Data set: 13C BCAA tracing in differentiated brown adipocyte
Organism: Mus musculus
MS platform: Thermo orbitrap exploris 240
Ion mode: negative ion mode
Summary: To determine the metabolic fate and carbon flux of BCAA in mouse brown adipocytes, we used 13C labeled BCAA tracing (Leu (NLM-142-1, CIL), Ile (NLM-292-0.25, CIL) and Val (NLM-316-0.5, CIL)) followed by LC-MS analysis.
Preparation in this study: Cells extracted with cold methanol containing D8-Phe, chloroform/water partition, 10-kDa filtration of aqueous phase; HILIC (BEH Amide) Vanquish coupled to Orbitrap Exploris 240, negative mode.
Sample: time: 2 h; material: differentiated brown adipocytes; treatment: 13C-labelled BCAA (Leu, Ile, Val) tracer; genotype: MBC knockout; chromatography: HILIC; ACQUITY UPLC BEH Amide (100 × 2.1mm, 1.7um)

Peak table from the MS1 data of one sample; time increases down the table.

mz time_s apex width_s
497.9723 509 1.4e5 4
479.9618 509 1.1e5 4
495.9567 509 6.9e4 6
330.9018 510 1.6e5 13
312.8912 510 1.2e5 16
196.9045 510 8.2e4 29
174.9469 511 4.5e5 18
323.9893 511 1.3e5 4
346.9335 511 1.0e5 3
274.8802 511 9.2e4 24
537.9784 511 8.6e4 3
314.9080 512 6.0e5 3
252.9243 512 3.8e5 15
338.9883 512 2.0e5 7
176.9359 512 1.8e5 5
234.9138 512 1.7e5 16
135.9451 512 1.6e5 16
336.8900 512 1.2e5 3
322.9577 512 1.1e5 3
348.9115 512 9.1e4 15
273.8908 512 7.1e4 16
353.9993 512 6.5e4 4
112.9856 512 8.0e5 16
388.9067 512 2.8e5 5
336.8775 512 1.3e5 3
535.9629 512 7.5e4 2
273.8832 513 2.8e5 18
270.8889 514 6.8e4 17
192.9114 515 2.8e5 25
196.9028 515 1.1e5 106
270.0031 518 8.9e4 30
338.8922 519 6.2e4 21
101.0244 521 3.0e5 4
173.1042 521 8.0e5 4
154.9474 521 5.1e5 9
255.1076 523 7.3e5 6
154.0622 523 2.5e5 21
166.9837 523 2.4e5 15
337.1108 523 2.1e5 6
179.0381 523 1.7e5 64
369.1976 523 1.6e5 4
131.0826 523 9.1e4 5
271.0815 523 8.8e4 5
347.2156 523 8.5e4 2
293.0634 523 8.4e4 6
419.1134 523 6.5e4 6
201.0255 526 6.7e5 31
73.0295 526 2.6e5 9
145.0983 529 8.9e5 4
319.0636 529 7.2e5 4
227.1014 529 3.4e5 7
146.9660 529 1.1e5 8
309.1047 529 1.1e5 5
287.1100 529 9.8e4 5
397.0404 529 6.7e4 5
313.1859 529 6.7e4 4
369.1125 529 6.7e4 6
320.0477 529 6.5e4 38
278.0006 530 5.4e5 77
196.9943 530 4.5e5 24
166.9837 530 2.9e5 5
116.9286 532 6.4e5 33
161.0455 534 2.2e5 25
202.0264 534 1.0e5 97
179.0381 535 2.0e5 13
325.9675 535 7.7e4 76
304.1880 535 8.3e4 3
203.0231 536 1.1e5 95
323.1462 536 8.7e4 3
119.0350 537 4.2e5 16
117.9287 537 7.4e4 95
195.9058 538 6.7e5 25
162.9824 538 1.7e5 14
116.9286 539 6.9e5 24
355.9774 539 1.5e5 75
201.0255 540 7.6e5 14
166.9837 541 3.3e5 12
121.0295 543 1.8e5 215
172.9607 545 1.0e5 3
202.0836 545 8.3e4 8
174.9547 546 3.9e5 28
154.9474 547 6.8e5 24
166.9837 548 3.6e5 13
179.0381 548 2.1e5 9
196.9943 552 4.7e5 12
447.0346 552 6.5e4 65
154.9474 553 6.9e5 7
119.0350 554 4.0e5 6
179.0381 554 2.1e5 6
173.9575 555 5.8e5 43
223.0200 557 2.3e5 94
365.0312 561 1.2e5 81
179.0381 563 2.3e5 7
116.9286 564 5.5e5 8
161.0455 564 2.1e5 54
154.9474 565 7.1e5 8
201.0255 567 6.9e5 7
112.9856 567 8.7e5 54
192.9114 567 2.0e5 6
94.9806 570 2.5e5 76
75.0087 570 2.3e5 176
119.0350 571 4.3e5 7
220.9710 571 6.3e4 65
283.0287 572 2.6e5 82
246.9812 572 9.5e4 92
101.0244 572 2.6e5 46
154.9474 573 7.8e5 8
201.0255 573 6.8e5 11
179.0381 573 2.3e5 11
195.9058 574 6.7e5 17
196.9943 574 5.4e5 21
250.9816 574 1.2e5 73
392.9073 574 6.4e4 67
116.9286 575 5.4e5 7
350.8600 575 2.0e5 73
287.9117 575 7.6e4 57
154.9474 576 7.9e5 4
174.9550 576 4.2e5 3
236.9531 576 3.8e5 99
202.0735 576 6.8e4 24
172.9530 576 6.4e4 38
172.9626 576 6.2e4 62
195.9058 577 6.5e5 29
112.9856 577 9.1e5 3
133.0143 577 5.9e5 9
116.9286 577 5.4e5 16
305.0233 577 1.2e5 71
155.9470 578 8.9e4 84
174.9550 579 4.0e5 5
174.9924 579 8.9e4 126
244.9611 580 9.6e4 64
123.9021 580 9.1e4 57
196.9943 581 5.3e5 14
173.9575 581 6.9e5 41
314.9308 582 2.9e5 81
311.9018 582 1.1e5 63
234.9759 583 1.1e5 81
192.9114 584 2.3e5 32
292.9460 584 1.9e5 79
263.0126 584 7.1e4 77
154.9474 585 8.0e5 7
201.0255 585 7.3e5 17
315.9280 586 1.8e5 78
234.9215 586 1.2e5 64
174.9547 586 4.6e5 13
166.9837 586 4.1e5 35
247.9900 586 1.8e5 78
299.0064 586 1.7e5 67
202.0728 586 7.1e4 19
129.0558 587 6.7e4 118
227.0049 588 2.5e5 84
683.2678 588 8.3e4 11
293.1760 589 1.6e5 99
233.9243 590 1.8e5 73
381.0092 590 8.9e4 66
237.9502 591 1.7e5 84
295.9205 591 9.6e4 79
304.9280 591 8.1e4 67
171.1027 591 7.7e4 162
257.0155 591 6.6e4 85
391.9079 592 2.8e5 76
126.9051 593 1.8e5 106
281.1508 593 6.7e4 88
114.9363 594 9.5e4 60
286.9121 595 4.8e5 61
288.9091 595 2.1e5 57
292.8916 595 2.1e5 62
364.8888 595 9.5e4 57
233.9787 595 1.4e5 82
336.9644 595 9.4e4 67
330.8616 595 8.4e4 45
312.8991 595 7.7e4 61
179.0381 596 2.5e5 21
252.8842 596 2.3e5 66
184.0285 596 8.3e4 91
310.9022 597 5.4e5 67
370.8683 597 1.0e5 67
78.9188 597 1.0e5 76
256.9613 597 9.9e4 78
136.0404 597 6.7e4 92
197.9939 597 6.3e4 94
235.1816 598 2.7e5 12
254.9612 598 2.4e5 72
254.8820 598 2.4e5 54
209.9342 598 1.4e5 67
210.9316 599 5.7e5 63
472.9517 599 6.6e4 12
196.9943 600 5.3e5 12
474.8425 600 2.4e5 15
162.9559 600 2.0e5 16
348.9342 600 9.6e4 19
234.9138 600 7.2e4 12
500.9047 600 6.4e4 22
330.9018 600 6.1e4 12
135.9451 601 5.1e5 7
394.9740 601 2.4e5 14
164.9514 601 7.7e4 14
186.9334 601 6.3e4 32
252.9243 602 1.6e5 14
396.8647 602 1.4e5 17
416.0217 602 1.1e5 240
96.9601 602 9.3e4 25
413.8792 602 6.7e4 15
414.8755 603 2.5e5 17
184.9379 603 1.3e5 76
135.9451 604 4.7e5 23
179.0381 604 2.7e5 13
418.9012 604 2.4e5 26
340.9242 606 1.8e5 38
181.0094 606 1.2e5 22
338.8948 608 1.4e5 29
335.9023 609 2.8e5 28
360.9343 610 1.0e5 30
337.8983 613 2.6e5 27
417.9047 613 7.8e4 32
277.9314 617 1.2e5 30
276.9317 619 6.6e5 36
278.9285 619 6.9e4 34
439.8756 620 6.6e4 28
258.9211 620 3.2e5 41
146.9660 621 4.2e5 9
380.9049 622 2.5e5 25
275.9354 622 1.8e5 36
257.9248 622 9.2e4 41
404.9414 622 8.2e4 28
379.9086 623 1.3e5 27
440.8720 623 1.3e5 29
343.8981 625 1.1e5 21
212.0751 625 8.1e4 68
484.8791 625 6.3e4 18
241.0014 627 1.2e5 31
383.9338 628 1.6e5 9
198.9543 628 1.3e5 42
279.9606 628 1.2e5 13
303.0007 628 8.9e4 12
339.9267 629 8.7e5 13
146.9660 629 7.4e5 11
303.9970 629 3.7e5 11
338.9304 629 2.2e5 11
341.9236 629 9.2e4 18
382.9375 629 9.0e4 9
461.9116 629 6.6e4 8
356.9410 630 2.9e5 11
91.0401 630 6.3e5 5
137.9406 630 5.9e5 5
179.0381 630 3.1e5 21
330.9191 630 1.5e5 45
71.0138 630 7.8e4 37
95.9802 631 6.7e5 5
300.9681 631 3.8e5 41
222.9907 631 8.7e4 27
301.9676 631 6.3e4 41
299.9718 632 9.9e4 41
179.0381 633 3.6e5 11
151.0069 633 1.3e5 69
257.0156 634 7.2e4 19
159.0094 634 1.4e5 7
132.9963 634 7.4e4 53
194.9397 634 7.0e4 7
179.9889 636 5.8e5 13
95.9802 639 7.4e5 8
89.0244 639 7.4e5 11
96.9774 639 4.7e5 13
162.9824 640 2.3e5 70
179.9889 641 6.0e5 4
182.9886 641 2.8e5 28
121.0295 642 3.7e5 12
94.0047 642 2.1e5 53
135.0452 642 1.5e5 18
156.9985 642 1.2e5 21
194.9398 643 8.1e4 8
137.9406 643 8.7e5 44
96.9698 644 4.9e5 20
96.9774 645 5.0e5 6
98.9668 646 1.7e5 35
91.0401 648 4.0e5 28
151.0612 653 3.4e5 9
159.0095 653 2.0e5 22
95.9802 656 7.8e5 34
146.9660 658 5.6e5 20
96.9774 659 5.4e5 15
182.9886 662 2.8e5 12
146.9660 663 6.1e5 5
96.9774 665 5.0e5 5
179.9890 666 6.2e5 30
156.9985 666 1.4e5 20
96.9774 667 5.3e5 7
151.0612 668 3.2e5 9
73.0295 670 4.1e5 22
154.9474 671 6.8e5 43
197.9939 671 1.3e5 45
202.0725 671 6.2e4 17
146.9660 671 7.5e5 9
151.0612 672 3.3e5 7
174.9550 672 2.9e5 5
159.0095 674 2.3e5 19
202.0833 675 8.6e4 11
179.0381 675 3.9e5 25
182.9886 675 2.7e5 13
179.0381 680 4.1e5 4
182.9886 681 2.8e5 10
176.9837 681 2.1e5 51
117.9287 682 2.2e5 57
156.0014 682 2.2e5 68
73.0295 683 4.7e5 14
179.0381 683 4.0e5 3
149.9945 684 1.6e5 62
151.0612 685 2.5e5 3
137.9406 688 4.6e5 27
179.0381 688 4.1e5 27
182.9886 688 3.2e5 4
96.9774 689 4.5e5 12
134.9732 689 2.8e5 57
182.9886 693 3.1e5 3
117.9287 697 2.2e5 14
154.9474 698 6.6e5 7
182.9886 700 3.4e5 7
156.0013 700 2.0e5 5
182.9886 703 3.5e5 18
154.9474 703 6.1e5 9
176.9837 705 2.0e5 11
162.9824 716 2.4e5 36
95.9802 717 5.6e5 3
179.0381 717 3.8e5 7
